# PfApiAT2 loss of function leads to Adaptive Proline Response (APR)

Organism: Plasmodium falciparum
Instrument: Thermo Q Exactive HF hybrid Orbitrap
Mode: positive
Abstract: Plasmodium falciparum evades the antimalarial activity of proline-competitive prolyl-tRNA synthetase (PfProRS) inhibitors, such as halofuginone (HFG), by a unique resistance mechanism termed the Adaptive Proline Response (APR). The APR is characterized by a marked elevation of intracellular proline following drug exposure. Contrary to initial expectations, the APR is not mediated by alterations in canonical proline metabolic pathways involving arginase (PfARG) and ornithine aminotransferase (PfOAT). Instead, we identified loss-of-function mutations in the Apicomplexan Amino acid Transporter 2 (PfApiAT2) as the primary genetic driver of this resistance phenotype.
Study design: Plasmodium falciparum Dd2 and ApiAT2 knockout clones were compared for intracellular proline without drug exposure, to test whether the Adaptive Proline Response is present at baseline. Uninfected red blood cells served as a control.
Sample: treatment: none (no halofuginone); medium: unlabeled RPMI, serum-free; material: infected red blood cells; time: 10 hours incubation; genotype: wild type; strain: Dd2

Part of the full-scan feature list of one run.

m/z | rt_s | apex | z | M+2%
476.336 | 109 | 9.0e5 | 1 | -
311.257 | 109 | 7.0e5 | 1 | -
601.518 | 109 | 6.9e5 | 1 | -
595.529 | 109 | 5.6e5 | 1 | -
521.381 | 109 | 5.5e5 | - | -
621.544 | 109 | 5.3e5 | - | -
582.342 | 109 | 4.9e5 | 1 | -
598.540 | 109 | 4.7e5 | 1 | -
445.367 | 109 | 4.5e5 | 1 | -
624.555 | 109 | 4.3e5 | 1 | -
147.117 | 109 | 4.2e5 | - | -
243.210 | 109 | 4.1e5 | - | -
530.406 | 109 | 3.7e5 | - | -
175.148 | 109 | 3.7e5 | - | -
549.488 | 109 | 3.7e5 | 1 | -
105.070 | 109 | 3.5e5 | - | -
70.951 | 109 | 3.4e5 | - | -
149.132 | 109 | 3.2e5 | - | -
370.345 | 109 | 3.2e5 | - | -
399.325 | 109 | 1.0e6 | 1 | -
217.143 | 109 | 8.1e5 | - | -
265.003 | 109 | 6.8e5 | - | -
575.502 | 109 | 6.3e5 | - | -
455.372 | 109 | 6.2e5 | - | -
161.132 | 109 | 5.3e5 | - | -
518.442 | 109 | 4.6e5 | 1 | -
182.962 | 109 | 3.4e5 | - | -
644.530 | 109 | 7.6e5 | - | -
616.175 | 109 | 4.0e5 | 1 | -
209.117 | 109 | 3.2e5 | - | -
409.331 | 110 | 7.0e5 | 1 | -
660.482 | 110 | 6.8e5 | 1 | -
645.542 | 110 | 5.7e5 | 1 | -
495.366 | 110 | 5.2e5 | 1 | -
473.383 | 110 | 3.3e5 | - | -
620.363 | 110 | 1.6e6 | 1 | 10
625.318 | 110 | 1.2e6 | 1 | -
490.410 | 110 | 6.9e5 | 1 | -
418.339 | 110 | 5.2e5 | - | -
200.972 | 110 | 4.3e5 | - | -
463.205 | 110 | 2.9e5 | - | -
632.451 | 110 | 7.7e5 | 1 | -
417.336 | 111 | 1.8e6 | - | -
462.202 | 111 | 1.0e6 | - | -
606.348 | 111 | 7.1e5 | 1 | -
457.328 | 111 | 6.7e5 | 1 | -
611.303 | 111 | 6.1e5 | 1 | -
203.091 | 111 | 5.2e5 | - | -
522.238 | 111 | 4.0e5 | 1 | -
291.101 | 111 | 3.9e5 | - | -
411.310 | 111 | 3.9e5 | - | -
435.346 | 111 | 3.1e5 | - | -
387.325 | 111 | 3.0e5 | - | -
449.148 | 111 | 1.3e6 | 1 | -
277.128 | 111 | 7.8e5 | - | -
446.311 | 111 | 3.9e5 | 1 | -
157.049 | 111 | 3.6e5 | - | -
295.226 | 111 | 3.4e5 | - | -
629.605 | 111 | 1.2e6 | - | -
418.279 | 111 | 8.9e5 | 1 | -
279.112 | 111 | 6.2e5 | 1 | -
423.235 | 111 | 3.5e5 | - | -
654.373 | 111 | 3.1e5 | 1 | -
592.332 | 111 | 3.1e5 | - | -
297.242 | 111 | 3.0e5 | - | -
648.628 | 112 | 2.3e6 | 1 | 13
630.617 | 112 | 1.7e6 | 1 | 12
329.149 | 112 | 6.1e5 | 1 | -
670.610 | 112 | 4.0e5 | 1 | -
668.594 | 112 | 7.5e5 | 1 | -
597.269 | 112 | 4.1e5 | 1 | -
626.587 | 112 | 3.7e5 | 1 | -
628.602 | 113 | 2.5e6 | - | -
98.984 | 113 | 7.7e5 | - | -
155.047 | 113 | 5.5e5 | - | -
644.597 | 113 | 5.4e5 | 1 | -
211.109 | 113 | 1.4e6 | - | -
455.225 | 113 | 7.5e5 | 1 | -
620.596 | 113 | 6.6e5 | 1 | 12
602.587 | 113 | 5.2e5 | 1 | -
415.232 | 113 | 4.7e5 | 1 | -
434.274 | 113 | 4.0e5 | 1 | -
450.269 | 113 | 4.6e5 | - | -
508.207 | 114 | 9.7e5 | 1 | -
432.191 | 114 | 6.0e5 | 1 | -
74.096 | 114 | 1.3e6 | - | -
325.118 | 114 | 5.9e5 | 1 | -
115.076 | 114 | 3.4e5 | - | -
178.086 | 114 | 3.3e5 | - | -
195.138 | 114 | 3.2e5 | - | -
123.081 | 115 | 8.3e5 | - | -
663.242 | 115 | 7.3e5 | 1 | -
564.534 | 115 | 6.1e5 | 1 | -
546.524 | 115 | 5.5e5 | 1 | -
269.128 | 115 | 2.9e6 | 1 | -
600.368 | 115 | 7.8e5 | 1 | -
520.327 | 115 | 6.0e5 | 1 | -
633.231 | 115 | 4.5e5 | 1 | -
566.550 | 115 | 3.7e5 | 1 | -
452.279 | 115 | 3.3e5 | 1 | -
